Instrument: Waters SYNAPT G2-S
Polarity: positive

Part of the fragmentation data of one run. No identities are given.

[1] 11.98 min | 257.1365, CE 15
strong (>30%): 122.0719 138.1071 141.0745 146.0742 163.0967 171.0770 176.1218 198.1114 218.1281 240.1081 240.2774 241.1047 242.1177 257.1379

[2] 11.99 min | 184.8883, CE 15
strong (>30%): 104.0464 115.0536 116.0520 119.8877 143.0772 172.0851

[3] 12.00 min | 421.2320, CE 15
strong (>30%): 158.9676 194.8961 357.1462 388.2305
medium (5-30%): 421.2359

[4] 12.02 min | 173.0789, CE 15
strong (>30%): 113.1289 115.0545 116.0509 117.0582 120.0831 120.9486 121.8933 122.0719 131.0723 138.9204 156.0340 156.8190 157.0893 173.0779

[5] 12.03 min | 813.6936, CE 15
strong (>30%): 813.6941
medium (5-30%): 682.9045
weak (<5%): 200.1596 261.2565 339.4207 367.7199 437.1123 439.6827 537.4961 561.0485 571.4750 743.4548 749.7993 765.3973

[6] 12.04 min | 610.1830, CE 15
strong (>30%): 266.9987 281.0514 355.0715 356.0706
medium (5-30%): 147.0682 149.0456 221.0846 222.0871 282.0546 326.9640 357.0623 357.0703 415.0365 610.1874

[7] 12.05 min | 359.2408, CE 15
strong (>30%): 359.2422
medium (5-30%): 158.9619 158.9667 248.1841 305.2597
weak (<5%): 117.0714 124.8988 255.1515 303.1557 313.1931 326.9567

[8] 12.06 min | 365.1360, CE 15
strong (>30%): 164.0212 282.1287 301.2121 365.1385
medium (5-30%): 184.8906 267.0314 268.2614 322.8703 326.9658

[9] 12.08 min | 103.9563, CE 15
strong (>30%): 102.4693 102.5638 104.2138

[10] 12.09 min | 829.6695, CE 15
strong (>30%): 829.6760
medium (5-30%): 101.0660 224.1020 290.9369 333.7313 549.4713 571.5329 577.1008 584.5103 630.8063 679.1594 722.6163 730.1143 786.7365

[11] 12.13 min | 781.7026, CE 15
strong (>30%): 781.7003
medium (5-30%): 117.1457 447.2536 509.4510 523.4641 623.0972
weak (<5%): 357.1413 413.3415 471.4040 524.4479 581.2980 639.4233 655.4861 695.9108

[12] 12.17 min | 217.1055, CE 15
strong (>30%): 104.1442 107.0725 115.0562 119.0840 147.1004 177.0779 188.9845 189.1490 203.0616 217.1048
medium (5-30%): 148.0774 178.1116 190.1562 201.1360

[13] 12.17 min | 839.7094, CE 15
strong (>30%): 839.7103
weak (<5%): 123.1166 153.1249 165.0499 226.9471 292.6992 363.9900 516.6931 534.4396 537.0005 542.7366 585.4850 639.2737 772.4737

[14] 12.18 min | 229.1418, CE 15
strong (>30%): 108.0833 121.0887 131.0646 145.0765 160.0853 163.0988 172.0742 174.1287 175.1228 189.1210 191.0918 201.1392 214.0962 229.1387

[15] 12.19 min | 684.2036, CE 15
strong (>30%): 208.0348 221.0854 267.0003 341.0131 341.0209 355.0689 356.0704 429.0870 429.0969 430.0863 684.2004
medium (5-30%): 281.0512 343.0179 357.0681

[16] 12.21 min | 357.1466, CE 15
strong (>30%): 106.1252 146.1455 199.0369 211.1394 234.1592 246.0931 266.1200 281.0688 285.1617 307.9228 313.1598 316.2232 321.0832 338.7457

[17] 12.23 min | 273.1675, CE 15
strong (>30%): 273.1665
medium (5-30%): 119.1437 121.0744 137.1078 149.1068 165.0982 177.1483 190.1334 192.0761 230.1419 262.8556

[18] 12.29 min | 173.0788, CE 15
strong (>30%): 110.1357 112.9762 116.9613 130.9144 135.0522 144.0794 156.0650 158.0321 160.0891 165.8201
medium (5-30%): 110.0407 112.1279 129.0531 133.1127

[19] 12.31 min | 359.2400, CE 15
strong (>30%): 359.2407
medium (5-30%): 236.1515 275.7293 297.2747 308.2216
weak (<5%): 119.0863 148.0879 237.1470 278.9320 282.6980 313.1968 314.1789 321.1355 341.0172

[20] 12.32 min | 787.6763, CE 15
strong (>30%): 787.6785
medium (5-30%): 226.9536 324.9564 357.9965 471.2751 485.0337 489.9613 523.4656 537.4838 545.4464 608.4011 688.2581 719.5749 735.7453

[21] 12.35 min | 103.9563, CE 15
strong (>30%): 100.9467
medium (5-30%): 101.1322 101.3106 102.2326

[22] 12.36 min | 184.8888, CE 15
strong (>30%): 107.0613 113.0427 128.0645 133.0866 151.0657 182.9326

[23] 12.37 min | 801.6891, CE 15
strong (>30%): 801.6920
medium (5-30%): 203.1803 275.2601 305.8825 378.7624 397.0574 520.3332 533.4516 551.5034 559.4615 573.4938 620.9738 650.6771 750.6404

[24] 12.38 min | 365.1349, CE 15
strong (>30%): 161.0155 166.1066 195.0944 230.1146 296.9167 318.1248 345.9728 347.2342 365.1324 365.1396

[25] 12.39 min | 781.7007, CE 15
strong (>30%): 781.7029
medium (5-30%): 523.4687 537.4885
weak (<5%): 299.2638 319.2180 510.4560 511.4009 551.5040 587.9463 601.9010 640.4202 713.3364 713.4979 725.5722

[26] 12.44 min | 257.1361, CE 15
strong (>30%): 109.0768 127.0541 146.0568 148.0826 174.1290 188.0974 210.0475 211.7623 216.1216 226.0818 227.1278 257.1353

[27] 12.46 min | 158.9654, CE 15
strong (>30%): 115.0561 116.0490 116.0625 121.0766 129.0697 130.0642 144.0821 147.0792 156.0831

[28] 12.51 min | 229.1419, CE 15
strong (>30%): 106.0643 109.0518 124.0879 146.0820 147.0939 148.1099 149.0763 155.0591 162.1041 173.1062 173.1240 184.7909 193.8221 211.0593

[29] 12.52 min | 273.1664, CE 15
strong (>30%): 146.0853 147.0024 194.1007 201.0694 216.1466 235.0874
medium (5-30%): 115.0545 174.0919 273.1679

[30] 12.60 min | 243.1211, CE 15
strong (>30%): 102.1200 113.8929 122.0694 123.0754 132.0825 157.0918 165.1151 179.0999 184.0889 187.1184 216.1478 226.1543 227.0621 231.1609
